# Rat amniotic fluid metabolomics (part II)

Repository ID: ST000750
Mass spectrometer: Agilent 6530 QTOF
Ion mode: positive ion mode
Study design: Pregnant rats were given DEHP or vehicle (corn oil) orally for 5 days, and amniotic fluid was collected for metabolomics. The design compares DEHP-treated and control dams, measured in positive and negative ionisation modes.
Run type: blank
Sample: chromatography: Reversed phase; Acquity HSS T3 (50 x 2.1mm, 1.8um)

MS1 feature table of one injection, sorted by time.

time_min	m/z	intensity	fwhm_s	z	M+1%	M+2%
14.16	670.993	7.7e3	5	3	131	-
14.16	513.233	6.9e3	5	2	32	-
14.17	241.141	9.4e3	7	1	15	-
14.17	683.642	6.7e3	5	3	125	-
14.17	512.984	5.8e3	5	2	82	-
14.17	209.116	5.1e3	8	-	-	-
14.22	248.168	4.5e3	5	-	-	-
14.22	277.107	3.9e3	4	-	-	-
14.25	310.143	5.7e3	5	1	23	-
14.28	265.145	1.0e4	5	1	20	-
14.28	287.126	6.4e3	5	1	19	-
14.28	247.134	4.7e3	4	-	-	-
14.28	172.563	4.4e3	5	-	-	-
14.29	151.075	4.3e3	5	-	-	-
14.29	264.136	3.7e3	6	-	-	-
14.31	304.264	5.5e3	5	1	21	-
14.32	197.115	5.9e3	6	-	-	-
14.39	172.977	1.8e4	679	-	-	-
14.42	213.146	5.7e3	5	-	-	-
14.43	142.967	6.6e3	516	-	-	-
14.44	314.234	1.3e4	5	1	23	-
14.47	563.247	4.0e3	5	1	31	10
14.48	315.135	7.6e3	5	1	22	-
14.54	182.118	6.0e3	5	1	21	-
14.55	110.009	6.2e3	429	-	-	-
14.56	261.111	1.2e4	6	1	16	-
14.60	301.142	6.0e3	5	1	20	-
14.63	358.259	6.4e3	6	1	24	-
14.64	191.164	4.0e3	7	-	-	-
14.69	238.178	4.6e3	5	-	-	-
14.73	321.132	6.3e3	5	1	16	-
14.78	389.165	4.6e3	5	1	30	45
14.83	182.985	8.5e3	700	-	-	-
14.89	186.989	3.4e3	20	-	-	-
14.93	277.142	3.7e3	13	-	-	-
14.98	209.117	6.1e3	5	-	-	-
15.01	177.056	5.1e3	5	-	-	-
15.10	151.558	3.8e3	5	-	-	-
15.13	657.685	3.4e3	5	3	114	-
15.18	490.208	4.6e3	5	1	33	-
15.21	168.984	3.7e3	186	-	-	-
15.22	233.118	6.6e3	5	1	20	-
15.22	268.155	4.4e3	5	-	-	-
15.27	180.136	1.5e4	5	-	-	-
15.28	158.154	1.6e4	5	1	12	-
15.33	419.175	4.7e3	5	-	-	-
15.34	328.249	1.7e4	5	1	21	4
15.34	254.176	8.7e3	5	-	-	-
15.35	219.139	4.6e3	5	1	19	-
15.37	583.255	4.3e3	6	-	-	-
15.37	616.256	4.0e3	6	1	51	20
15.38	271.206	1.1e4	13	-	-	-
15.39	489.174	2.1e4	12	1	29	12
15.39	413.139	8.6e3	12	1	28	-
15.39	448.148	5.4e3	12	1	24	-
15.43	480.174	8.7e3	11	-	-	-
15.45	391.209	3.3e3	6	1	25	-
15.48	328.249	9.9e3	6	-	-	-
15.48	310.109	6.7e3	5	-	-	-
15.53	265.176	4.1e3	5	1	17	-
15.55	251.127	3.6e3	6	-	-	-
15.63	352.043	2.6e4	5	1	19	12
15.63	374.025	6.3e3	5	1	18	-
15.72	130.534	6.8e3	5	-	-	-
15.73	260.082	2.6e4	4	2	30	-
15.73	325.061	2.1e4	6	-	-	-
15.73	279.057	1.5e4	5	1	14	-
15.73	320.081	1.4e4	5	-	-	-
15.73	241.108	1.4e4	5	-	-	-
15.73	118.036	1.3e4	5	-	-	-
15.73	326.050	1.0e4	8	-	-	-
15.73	139.052	8.9e3	6	-	-	-
15.73	336.053	7.6e3	5	-	-	-
15.73	151.540	6.3e3	5	2	24	-
15.73	759.255	3.8e3	5	-	-	-
15.73	519.155	1.2e4	4	1	26	-
15.73	285.072	5.5e3	6	-	-	-
15.73	380.131	4.2e3	4	2	48	-
15.76	509.149	1.6e4	4	1	31	8
15.76	255.082	1.5e4	2	2	32	-
15.76	255.154	5.3e3	3	-	-	-
15.77	277.142	1.1e4	5	1	19	-
15.77	274.183	5.2e3	5	-	-	-
15.77	739.242	4.2e3	4	1	46	15
15.78	230.094	1.3e4	6	-	-	-
15.78	250.076	2.1e4	4	2	33	-
15.78	253.085	1.9e4	6	1	19	-
15.78	729.237	1.0e4	4	1	49	15
15.78	275.066	9.2e3	4	-	-	-
15.78	342.101	8.7e3	6	1	18	-
15.78	357.068	6.1e3	6	-	-	-
15.78	369.080	5.1e3	6	-	-	-
15.78	505.160	4.3e3	4	1	28	-
15.79	351.103	1.8e4	6	1	22	6
15.79	185.097	1.3e4	6	1	16	-
15.79	367.075	7.7e3	5	1	27	-
15.79	269.053	5.5e3	5	-	-	-
15.79	135.530	4.5e3	5	-	-	-
15.85	244.191	1.3e4	5	1	24	-
15.85	226.181	9.2e3	5	-	-	-
15.86	266.173	2.5e4	5	1	16	4
15.86	267.174	3.9e3	4	-	-	-
15.89	245.116	9.3e3	6	-	-	-
15.89	246.091	3.4e3	4	-	-	-
15.90	271.088	5.3e3	6	-	-	-
15.90	223.132	4.9e3	5	-	-	-
15.96	97.970	5.5e3	506	-	-	-
15.98	247.130	3.8e3	7	-	-	-
16.03	491.190	3.6e3	11	-	-	-
16.05	274.184	4.9e3	5	-	-	-
16.12	246.081	8.7e3	5	-	-	-
16.12	167.106	5.0e3	4	1	12	-
16.12	253.144	3.9e3	5	-	-	-
16.13	121.100	7.6e3	6	1	13	-
16.17	228.196	2.0e4	6	1	16	2
16.26	777.694	1.4e4	5	1	17	-
16.33	340.195	3.3e3	5	-	-	-
16.37	273.103	4.6e3	5	-	-	-
16.37	275.126	3.9e3	6	1	20	-
16.38	330.265	7.5e3	9	1	24	-
16.41	246.081	5.2e3	5	1	17	-
16.41	96.962	4.3e3	460	-	-	-
16.42	121.100	5.5e3	6	1	12	-
16.42	167.106	4.9e3	6	1	12	-
16.47	429.240	1.7e4	5	1	32	6
16.48	425.138	4.3e3	5	1	32	-
16.49	387.181	1.1e4	5	1	30	-
16.49	404.208	5.8e3	5	1	30	-
16.49	213.069	3.8e3	5	2	30	-
16.49	418.222	3.3e3	6	1	32	-
16.51	355.174	5.5e3	6	1	18	-
16.53	289.177	3.6e3	6	1	26	-
16.57	253.142	7.9e3	5	-	-	-
16.57	299.142	4.2e3	9	-	-	-
16.57	213.149	3.3e3	5	-	-	-
16.58	224.096	1.1e4	5	-	-	-
16.58	271.090	6.3e3	5	1	18	-
16.62	265.141	1.0e4	5	1	17	-
16.62	342.265	8.1e3	5	-	-	-
16.63	194.118	5.2e3	22	-	-	-
16.64	225.147	4.2e3	7	-	-	-
16.69	343.154	3.9e3	5	1	19	14
16.70	340.153	4.7e3	5	-	-	-
16.77	299.158	3.4e3	7	-	-	-
16.78	342.264	2.0e4	5	1	22	-
16.83	324.144	3.8e3	4	-	-	-
16.90	246.153	5.8e3	7	-	-	-
16.90	245.151	3.9e3	5	-	-	-
16.93	342.265	1.2e4	6	-	-	-
16.94	350.988	3.3e3	8	-	-	-
17.03	274.275	1.5e4	5	1	18	-
17.04	273.111	8.3e3	6	1	16	-
17.10	276.200	5.6e3	5	1	26	-
17.11	342.265	7.0e3	6	1	23	-
17.11	249.112	4.8e3	6	-	-	-
17.25	491.190	1.1e4	12	1	32	-
17.25	482.190	4.9e3	13	1	33	16
17.25	585.271	4.2e3	5	1	38	-
17.26	415.155	4.2e3	13	1	25	14
17.29	271.169	3.8e3	5	1	24	-
17.30	300.200	1.5e4	5	1	18	9
17.31	342.264	6.2e3	5	-	-	-
17.31	195.583	4.9e3	6	-	-	-
17.33	311.188	1.9e4	5	1	19	6
17.33	230.248	6.9e3	5	-	-	-
17.39	195.103	8.5e3	6	-	-	-
17.39	158.053	4.1e3	6	2	17	-
17.43	142.969	5.4e3	134	-	-	-
17.44	153.573	5.7e3	5	2	17	-
17.45	249.147	5.5e3	5	-	-	-
17.45	283.242	4.3e3	11	1	29	-
17.46	290.270	1.1e4	5	1	21	-
17.56	172.170	1.7e4	5	1	15	-
17.56	194.147	6.2e3	5	-	-	-
17.56	353.231	3.9e3	6	1	22	-
17.57	307.189	4.3e3	5	1	27	-
17.60	263.129	1.3e4	5	1	18	-
17.60	319.087	6.5e3	5	-	-	-
17.60	180.561	6.2e3	5	-	-	-
17.60	83.086	4.5e3	5	-	-	-
17.61	360.113	6.5e3	6	1	24	-
17.63	168.984	4.0e3	239	-	-	-
17.63	140.994	3.8e3	6	-	-	-
17.64	458.217	1.1e4	4	1	31	6
17.64	436.236	1.0e4	5	1	34	-
17.64	237.596	4.7e3	4	-	-	-
17.65	186.988	3.9e3	105	-	-	-
17.68	344.279	6.4e3	6	1	27	-
17.69	317.175	5.2e3	5	1	17	-
17.69	295.191	7.5e3	6	-	-	-
17.69	279.099	5.5e3	4	1	17	-
17.69	273.184	4.0e3	3	-	-	-
17.70	289.142	6.8e3	4	1	19	-
17.71	430.316	4.0e3	5	-	-	-
17.72	230.248	6.4e3	5	1	18	-
17.72	353.229	4.8e3	4	1	17	18
17.75	186.989	3.7e3	3	-	-	-
17.76	279.159	3.4e3	6	-	-	-
17.78	140.991	3.6e3	27	-	-	-
17.79	432.311	1.9e4	5	1	27	5
17.79	414.301	1.1e4	5	1	36	-
17.79	488.270	9.7e3	5	1	37	-
17.79	472.304	9.0e3	5	1	30	7
17.84	285.136	4.9e3	6	-	-	-
17.89	237.151	3.8e3	6	-	-	-
17.89	519.330	6.2e3	5	1	36	-
17.89	277.144	4.4e3	5	1	15	-
17.89	409.258	3.7e3	6	1	30	-
17.89	479.336	3.3e3	5	1	34	-
17.91	356.280	2.1e4	5	1	22	4
17.94	245.120	5.0e3	7	1	22	-
17.94	143.031	3.9e3	6	-	-	-
17.99	301.135	3.6e3	5	-	-	-
18.06	316.095	2.3e4	5	1	21	-
18.11	140.989	3.8e3	13	-	-	-
18.12	387.251	6.2e3	5	-	-	-
18.13	409.236	5.0e3	5	1	33	-
18.17	239.162	2.2e4	5	1	14	4
18.18	310.142	5.3e3	6	-	-	-
18.18	225.147	4.3e3	7	1	17	-
18.18	172.112	4.3e3	5	-	-	-
18.19	197.552	9.7e3	5	2	26	-
18.19	315.124	8.2e3	4	1	22	-
18.19	651.220	6.3e3	4	1	46	14
18.19	177.039	6.0e3	5	2	20	-
18.19	399.077	5.2e3	4	1	24	-
18.20	288.159	6.0e3	5	1	29	-
18.22	368.280	4.1e3	5	-	-	-
18.24	275.162	3.7e3	5	1	19	-
18.27	347.223	7.5e3	5	1	25	-
18.27	563.248	5.1e3	6	1	35	11
18.27	140.993	4.2e3	20	-	-	-
18.28	579.213	4.4e3	7	1	35	-
18.30	250.113	3.7e3	7	-	-	-
18.36	117.046	4.3e3	6	-	-	-
18.37	195.138	1.1e4	5	1	16	-
18.37	273.111	6.9e3	5	-	-	-
18.38	407.241	4.2e3	6	1	27	-
18.38	274.112	4.0e3	5	-	-	-
18.38	197.086	3.7e3	5	-	-	-
18.39	285.104	8.1e3	5	-	-	-
18.39	233.086	6.2e3	5	1	19	-
18.39	279.143	3.5e3	5	-	-	-
18.39	238.112	1.7e4	5	-	-	-
18.39	243.092	3.9e3	5	-	-	-
18.39	140.069	3.3e3	9	-	-	-
18.40	211.134	4.0e3	4	-	-	-
18.42	299.141	4.3e3	11	-	-	-
18.46	437.196	4.5e3	4	1	29	-
18.51	306.111	6.2e3	5	1	20	-
18.51	284.129	3.7e3	5	-	-	-
18.54	456.333	1.1e4	5	1	27	8
18.54	357.021	6.2e3	5	1	18	41
18.54	398.049	3.7e3	4	1	21	32
18.56	407.242	6.0e3	5	1	25	-
18.59	140.993	4.2e3	29	-	-	-
18.61	250.112	5.2e3	5	-	-	-
18.66	281.174	6.3e3	5	-	-	-
18.68	388.307	3.5e3	6	1	30	-
18.69	582.248	5.7e3	5	-	-	-
18.69	523.287	3.7e3	5	-	-	-
18.69	645.290	1.2e4	5	1	38	14
18.69	583.756	1.2e4	4	1	13	-
18.69	613.266	6.8e3	5	1	57	19
18.69	631.277	5.0e3	5	1	40	15
18.69	605.240	4.3e3	5	1	35	-
18.70	581.238	3.7e3	4	-	-	-
18.71	296.220	1.0e4	7	1	23	-
18.72	448.306	1.3e4	5	1	31	7
18.72	470.287	5.1e3	5	1	38	-
18.73	132.051	5.7e3	5	-	-	-
18.73	364.085	5.5e3	5	-	-	-
18.73	283.157	5.1e3	6	-	-	-
18.73	389.233	3.5e3	6	1	29	-
18.74	288.113	2.0e4	4	2	34	-
18.74	353.092	1.8e4	5	-	-	-
18.74	209.118	1.7e4	5	1	15	-
18.74	195.074	1.6e4	5	2	21	-
18.74	348.113	1.6e4	5	1	21	-
18.74	307.088	1.1e4	5	-	-	-
18.74	269.139	1.1e4	5	1	14	-
18.74	354.084	8.0e3	5	-	-	-
18.74	575.216	7.2e3	4	1	33	9
18.74	461.218	3.9e3	5	1	35	-
18.74	313.104	3.9e3	6	1	26	-
18.74	529.205	4.8e3	5	1	39	-
18.74	144.549	4.3e3	6	-	-	-
18.74	165.555	3.9e3	5	-	-	-
18.75	237.146	2.6e4	5	1	15	-
18.75	155.142	5.6e3	5	1	12	-
18.75	215.164	5.5e3	6	-	-	-
18.76	358.295	1.8e4	5	1	22	4
18.80	370.295	5.6e3	6	1	30	-
18.80	373.164	3.4e3	5	-	-	-
18.84	272.258	4.2e3	4	-	-	-
18.85	123.004	4.9e3	552	-	-	-
18.86	191.179	1.6e4	5	1	18	-
18.86	209.190	1.4e4	4	1	17	-
18.86	223.205	1.4e4	5	1	19	-
18.86	311.155	1.3e4	4	1	18	-
18.86	144.585	1.2e4	5	-	-	-
18.86	135.116	8.4e3	5	1	17	-
18.86	353.230	7.6e3	10	-	-	-
18.86	153.127	6.0e3	5	1	19	12
18.87	153.591	5.5e3	5	-	-	-
18.89	236.144	4.9e3	3	2	38	-
18.89	310.234	3.5e3	6	-	-	-
18.90	123.046	8.7e3	5	-	-	-
18.90	277.113	3.8e3	5	1	21	-
18.90	161.132	3.6e3	5	-	-	-
18.91	291.092	2.4e4	5	-	-	-
18.91	451.216	2.2e4	4	1	29	-
18.91	327.139	2.0e4	5	1	21	-
18.91	226.112	1.5e4	4	2	30	-
18.91	318.138	1.3e4	5	-	-	-
18.91	333.105	1.1e4	6	1	25	-
18.91	230.049	1.1e4	5	1	16	-
18.91	245.086	7.4e3	6	-	-	-
18.91	164.073	4.4e3	5	2	20	-
18.91	229.120	4.2e3	5	-	-	-
18.91	302.085	4.2e3	6	-	-	-
18.92	144.061	1.2e4	6	-	-	-
18.92	345.114	8.4e3	5	1	29	46
18.92	57.070	7.9e3	5	-	-	-
18.92	343.111	7.6e3	5	1	25	-
18.92	251.107	7.1e3	4	-	-	-
18.92	189.022	4.7e3	6	-	-	-
18.92	292.099	4.0e3	5	-	-	-
18.93	335.220	3.9e3	16	-	-	-
18.94	479.336	6.6e3	5	1	35	11
18.94	315.155	3.7e3	8	1	27	-
18.94	519.330	1.5e4	5	1	33	8
18.94	355.700	6.0e3	4	2	43	-
18.94	581.301	4.5e3	5	1	37	-
18.96	265.179	5.5e3	7	-	-	-
18.97	488.299	1.9e4	5	1	30	7
18.97	448.307	1.7e4	5	1	35	-
18.97	504.264	9.2e3	5	1	36	-
18.97	430.296	6.7e3	5	1	35	-
18.97	328.230	6.1e3	4	-	-	-
19.00	796.684	5.8e3	6	2	71	-
19.01	796.435	4.3e3	6	2	154	-
19.02	512.336	5.3e3	5	1	31	-
19.03	275.645	3.4e3	5	-	-	-
19.04	394.296	6.1e3	5	1	28	-
19.05	140.990	4.1e3	4	-	-	-
19.07	343.296	7.9e3	5	1	27	-
19.08	365.278	5.4e3	5	1	27	-
19.09	535.288	6.3e3	5	-	-	-
19.09	257.227	4.8e3	5	-	-	-
19.09	140.993	4.6e3	14	-	-	-
19.12	191.179	1.5e4	5	1	17	-
19.12	144.586	1.3e4	5	-	-	-
19.12	209.190	1.3e4	5	1	18	-
19.12	223.205	1.2e4	4	1	17	-
19.12	311.154	1.2e4	4	1	22	-
19.12	135.117	7.1e3	5	1	18	-
19.12	153.591	6.2e3	4	-	-	-
19.12	153.127	5.9e3	5	-	-	-
19.20	281.177	4.1e3	4	-	-	-
19.21	281.181	3.6e3	4	-	-	-
19.22	304.231	6.5e3	5	1	26	-
19.24	299.162	6.2e3	5	1	23	-
19.29	389.230	4.1e3	7	-	-	-
19.30	273.183	7.4e3	6	1	22	-
19.33	143.994	8.3e3	257	-	-	-
19.35	357.279	2.0e4	5	1	26	-
19.35	375.288	4.1e3	5	-	-	-
19.35	472.275	3.9e3	4	-	-	-
19.35	477.254	3.3e3	5	1	25	-
19.36	293.209	7.8e3	5	1	22	-
19.37	334.143	1.1e4	4	1	25	7
19.37	312.160	8.2e3	4	-	-	-
19.38	331.189	1.5e4	5	1	23	10
19.38	309.207	5.8e3	6	-	-	-
19.40	664.301	4.3e3	6	1	44	-
19.41	626.354	7.5e3	6	1	36	11
19.43	113.964	4.8e3	523	-	-	-
19.44	534.318	1.6e4	5	1	30	13
19.44	370.296	4.1e3	5	1	32	-
19.45	275.645	2.5e4	5	2	32	-
19.46	128.987	7.9e3	547	-	-	-
19.47	458.349	1.3e4	5	1	32	-
19.48	653.320	3.9e3	5	1	37	15
19.49	298.274	9.2e3	5	1	23	-
19.49	637.357	3.8e3	5	1	38	-
19.50	158.998	1.3e4	545	-	-	-
19.51	142.972	4.1e3	7	-	-	-
19.53	334.143	1.1e4	7	1	34	-
19.53	273.183	1.0e4	5	1	18	-
19.53	251.199	4.0e3	3	1	22	-
19.53	267.193	3.4e3	13	1	26	-
19.54	317.138	1.5e4	4	1	18	-
19.54	312.160	1.0e4	7	-	-	-
19.54	289.179	4.6e3	6	-	-	-
19.55	565.306	1.5e4	5	1	33	9
19.55	606.331	7.8e3	5	1	41	14
19.55	289.176	4.1e3	4	1	26	-
19.57	293.209	7.3e3	5	1	23	-
19.57	359.221	3.6e3	10	1	24	-
